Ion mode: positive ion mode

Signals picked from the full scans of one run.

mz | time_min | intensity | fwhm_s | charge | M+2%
256.927 | 12.19 | 7.1e0 | 3 | - | -
114.967 | 12.19 | 5.1e0 | 4 | - | -
434.235 | 12.19 | 2.0e0 | 3 | - | -
111.519 | 12.19 | 3.5e1 | 5 | - | -
379.316 | 12.19 | 2.0e1 | 3 | - | -
243.894 | 12.19 | 1.6e1 | 5 | - | -
349.294 | 12.19 | 1.3e1 | 3 | - | -
124.967 | 12.19 | 5.4e0 | 5 | - | -
272.886 | 12.19 | 4.1e0 | 6 | - | -
286.882 | 12.19 | 3.0e0 | 3 | - | -
199.988 | 12.20 | 4.1e0 | 3 | - | -
241.885 | 12.21 | 1.9e1 | 3 | - | -
112.347 | 12.21 | 2.0e0 | 5 | - | -
336.307 | 12.22 | 1.2e1 | 4 | - | -
523.367 | 12.22 | 1.1e1 | 6 | - | -
127.966 | 12.23 | 4.1e0 | 5 | - | -
287.890 | 12.23 | 4.1e0 | 4 | - | -
160.981 | 12.23 | 3.0e0 | 5 | - | -
100.957 | 12.24 | 5.1e0 | 4 | - | -
101.071 | 12.24 | 1.2e1 | 17 | - | -
102.038 | 12.24 | 3.0e0 | 3 | - | -
282.912 | 12.25 | 1.0e1 | 4 | - | -
579.302 | 12.25 | 1.0e1 | 4 | - | -
125.967 | 12.25 | 8.1e0 | 3 | - | -
151.945 | 12.25 | 4.1e0 | 5 | - | -
215.889 | 12.25 | 3.0e0 | 4 | - | -
109.031 | 12.25 | 2.0e0 | 5 | - | -
223.993 | 12.26 | 1.5e1 | 3 | - | -
137.964 | 12.26 | 1.1e1 | 4 | - | -
101.011 | 12.27 | 7.0e0 | 8 | - | -
140.957 | 12.28 | 1.4e1 | 10 | - | -
112.520 | 12.29 | 2.4e1 | 25 | - | -
130.968 | 12.30 | 2.1e1 | 15 | - | -
153.968 | 12.30 | 1.3e1 | 6 | - | -
260.897 | 12.30 | 3.9e0 | 5 | - | -
151.986 | 12.30 | 3.0e0 | 3 | - | -
144.988 | 12.30 | 9.1e0 | 9 | - | -
556.437 | 12.30 | 3.0e0 | 5 | - | -
247.875 | 12.30 | 2.0e0 | 4 | - | -
389.832 | 12.32 | 6.0e0 | 4 | - | -
243.894 | 12.33 | 1.6e1 | 6 | - | -
117.961 | 12.33 | 1.3e1 | 6 | - | -
291.883 | 12.33 | 5.4e0 | 5 | - | -
109.515 | 12.34 | 4.1e0 | 6 | - | -
241.889 | 12.35 | 3.0e1 | 14 | - | -
114.014 | 12.35 | 6.1e0 | 6 | - | -
111.929 | 12.35 | 3.0e0 | 9 | - | -
178.994 | 12.35 | 1.2e1 | 5 | - | -
254.926 | 12.35 | 4.4e0 | 5 | - | -
142.993 | 12.38 | 1.3e1 | 15 | - | -
100.955 | 12.38 | 6.5e0 | 5 | - | -
593.770 | 12.38 | 2.0e0 | 3 | - | -
111.981 | 12.39 | 9.7e0 | 4 | - | -
111.524 | 12.40 | 3.4e1 | 5 | - | -
165.989 | 12.40 | 2.0e1 | 4 | - | -
153.974 | 12.40 | 1.4e1 | 6 | - | -
137.974 | 12.41 | 1.2e1 | 4 | - | -
239.902 | 12.41 | 3.0e0 | 2 | - | -
172.989 | 12.42 | 3.0e0 | 3 | - | -
301.133 | 12.43 | 6.5e0 | 4 | - | -
174.963 | 12.43 | 4.1e0 | 4 | - | -
102.509 | 12.43 | 3.0e0 | 3 | - | -
140.958 | 12.44 | 1.2e1 | 5 | - | -
169.977 | 12.44 | 7.1e0 | 4 | - | -
179.985 | 12.44 | 3.0e0 | 5 | - | -
223.993 | 12.45 | 1.9e1 | 10 | - | -
480.749 | 12.45 | 2.0e0 | 4 | - | -
128.955 | 12.46 | 1.7e1 | 7 | - | -
354.941 | 12.46 | 5.1e0 | 3 | - | -
146.985 | 12.46 | 7.1e0 | 6 | - | -
149.997 | 12.46 | 6.1e0 | 5 | - | -
130.966 | 12.47 | 2.3e1 | 10 | - | -
100.015 | 12.47 | 1.2e1 | 6 | - | -
513.423 | 12.48 | 5.4e0 | 4 | - | -
131.532 | 12.48 | 3.0e0 | 4 | - | -
102.503 | 12.48 | 2.0e0 | 4 | - | -
140.998 | 12.49 | 2.3e1 | 8 | - | -
138.971 | 12.49 | 9.1e0 | 3 | - | -
126.978 | 12.49 | 7.1e0 | 8 | - | -
204.975 | 12.50 | 3.0e0 | 7 | - | -
158.011 | 12.51 | 1.0e1 | 5 | - | -
161.968 | 12.51 | 5.1e0 | 4 | - | -
245.878 | 12.52 | 1.1e1 | 3 | - | -
112.575 | 12.52 | 2.0e0 | 7 | - | -
117.961 | 12.52 | 1.2e1 | 8 | - | -
468.384 | 12.52 | 8.1e0 | 4 | - | -
151.953 | 12.52 | 4.3e0 | 4 | - | -
102.513 | 12.52 | 3.0e0 | 3 | - | -
149.028 | 12.53 | 2.3e1 | 7 | - | -
149.958 | 12.53 | 7.1e0 | 3 | - | -
140.465 | 12.53 | 3.0e0 | 3 | - | -
156.991 | 12.54 | 1.3e1 | 4 | - | -
144.987 | 12.54 | 9.1e0 | 5 | - | -
112.521 | 12.55 | 2.0e1 | 7 | - | -
108.965 | 12.55 | 7.1e0 | 4 | - | -
165.988 | 12.56 | 1.9e1 | 13 | - | -
522.367 | 12.57 | 3.2e1 | 11 | - | -
459.296 | 12.57 | 3.0e0 | 6 | - | -
317.089 | 12.57 | 3.0e0 | 4 | - | -
149.024 | 12.57 | 2.1e1 | 6 | - | -
125.974 | 12.57 | 6.1e0 | 5 | - | -
101.007 | 12.57 | 5.1e0 | 5 | - | -
394.371 | 12.57 | 3.0e0 | 2 | - | -
273.256 | 12.57 | 2.0e0 | 5 | - | -
145.953 | 12.58 | 1.7e1 | 5 | - | -
111.974 | 12.58 | 9.4e0 | 4 | - | -
108.960 | 12.58 | 6.1e0 | 3 | - | -
356.309 | 12.58 | 2.0e0 | 5 | - | -
100.013 | 12.59 | 1.8e1 | 7 | - | -
145.960 | 12.59 | 1.7e1 | 7 | - | -
116.975 | 12.59 | 3.0e0 | 6 | - | -
313.907 | 12.60 | 1.0e1 | 4 | - | -
556.434 | 12.60 | 7.1e0 | 8 | - | -
199.985 | 12.60 | 3.0e0 | 5 | - | -
140.995 | 12.61 | 3.3e1 | 6 | - | -
219.989 | 12.61 | 5.1e0 | 3 | - | -
112.517 | 12.62 | 2.3e1 | 4 | - | -
101.070 | 12.62 | 1.3e1 | 6 | - | -
468.397 | 12.62 | 1.2e1 | 5 | - | -
156.996 | 12.62 | 1.0e1 | 4 | - | -
102.096 | 12.62 | 1.0e1 | 3 | - | -
139.022 | 12.62 | 5.1e0 | 4 | - | -
109.515 | 12.63 | 4.1e0 | 4 | - | -
115.966 | 12.63 | 3.1e1 | 11 | - | -
130.970 | 12.63 | 1.5e1 | 7 | - | -
124.961 | 12.65 | 7.1e0 | 4 | - | -
242.872 | 12.65 | 6.1e0 | 3 | - | -
112.954 | 12.65 | 6.1e0 | 5 | - | -
260.888 | 12.65 | 3.2e0 | 4 | - | -
471.124 | 12.65 | 3.0e0 | 4 | - | -
142.993 | 12.66 | 1.4e1 | 5 | - | -
147.975 | 12.67 | 5.1e0 | 5 | - | -
100.960 | 12.68 | 8.1e0 | 5 | - | -
101.012 | 12.68 | 7.1e0 | 6 | - | -
101.968 | 12.68 | 4.1e0 | 4 | - | -
256.924 | 12.69 | 1.2e1 | 6 | - | -
117.954 | 12.69 | 8.1e0 | 4 | - | -
163.989 | 12.69 | 6.1e0 | 5 | - | -
115.969 | 12.71 | 2.7e1 | 8 | - | -
473.346 | 12.71 | 1.8e1 | 7 | - | -
512.401 | 12.71 | 1.0e1 | 3 | - | -
158.000 | 12.71 | 1.0e1 | 3 | - | -
169.981 | 12.72 | 7.1e0 | 6 | - | -
482.417 | 12.72 | 5.1e0 | 5 | - | -
149.025 | 12.73 | 1.7e1 | 3 | - | -
245.885 | 12.73 | 1.3e1 | 5 | - | -
495.389 | 12.73 | 6.1e0 | 4 | - | -
337.280 | 12.74 | 3.0e1 | 7 | - | -
113.017 | 12.74 | 2.6e1 | 24 | - | -
125.973 | 12.74 | 1.2e1 | 6 | - | -
114.018 | 12.74 | 6.7e0 | 6 | - | -
108.954 | 12.74 | 5.1e0 | 4 | - | -
108.025 | 12.74 | 4.1e0 | 10 | - | -
100.012 | 12.75 | 1.5e1 | 4 | - | -
112.970 | 12.75 | 1.1e1 | 5 | - | -
526.450 | 12.76 | 3.0e0 | 4 | - | -
130.968 | 12.77 | 1.4e1 | 6 | - | -
185.981 | 12.77 | 8.5e0 | 6 | - | -
110.520 | 12.77 | 6.9e0 | 8 | - | -
291.878 | 12.77 | 5.1e0 | 4 | - | -
102.094 | 12.78 | 8.1e0 | 7 | - | -
149.022 | 12.78 | 8.1e0 | 4 | - | -
179.991 | 12.78 | 6.1e0 | 3 | - | -
300.908 | 12.78 | 3.0e0 | 7 | - | -
109.524 | 12.79 | 3.0e0 | 5 | - | -
112.518 | 12.79 | 2.3e1 | 12 | - | -
101.507 | 12.79 | 9.4e0 | 9 | - | -
124.960 | 12.80 | 7.1e0 | 5 | - | -
102.125 | 12.80 | 5.8e0 | 4 | - | -
338.286 | 12.81 | 1.1e1 | 4 | - | -
153.994 | 12.81 | 4.1e0 | 4 | - | -
223.996 | 12.83 | 2.0e1 | 3 | - | -
469.872 | 12.83 | 3.0e0 | 3 | - | -
313.912 | 12.84 | 1.3e1 | 6 | - | -
101.512 | 12.85 | 9.1e0 | 6 | - | -
102.509 | 12.85 | 4.1e0 | 5 | - | -
153.124 | 12.85 | 3.0e0 | 6 | - | -
130.002 | 12.85 | 3.0e0 | 4 | - | -
183.966 | 12.85 | 6.1e0 | 4 | - | -
101.962 | 12.85 | 3.0e0 | 6 | - | -
140.995 | 12.86 | 3.0e1 | 9 | - | -
153.958 | 12.86 | 7.6e0 | 4 | - | -
110.524 | 12.86 | 5.1e0 | 4 | - | -
161.974 | 12.87 | 5.1e0 | 6 | - | -
100.963 | 12.87 | 5.1e0 | 6 | - | -
178.990 | 12.88 | 1.2e1 | 5 | - | -
114.966 | 12.88 | 9.2e0 | 3 | - | -
115.967 | 12.89 | 2.4e1 | 5 | - | -
385.298 | 12.89 | 1.9e1 | 6 | - | -
114.012 | 12.89 | 7.0e0 | 6 | - | -
165.988 | 12.90 | 2.0e1 | 5 | - | -
101.012 | 12.91 | 8.1e0 | 6 | - | -
438.376 | 12.92 | 6.1e0 | 5 | - | -
133.927 | 12.92 | 3.0e0 | 2 | - | -
109.521 | 12.92 | 3.0e0 | 3 | - | -
468.399 | 12.93 | 5.1e0 | 4 | - | -
102.093 | 12.93 | 4.2e0 | 4 | - | -
509.283 | 12.94 | 8.3e0 | 4 | - | -
113.512 | 12.94 | 5.0e0 | 5 | - | -
240.894 | 12.94 | 4.1e0 | 7 | - | -
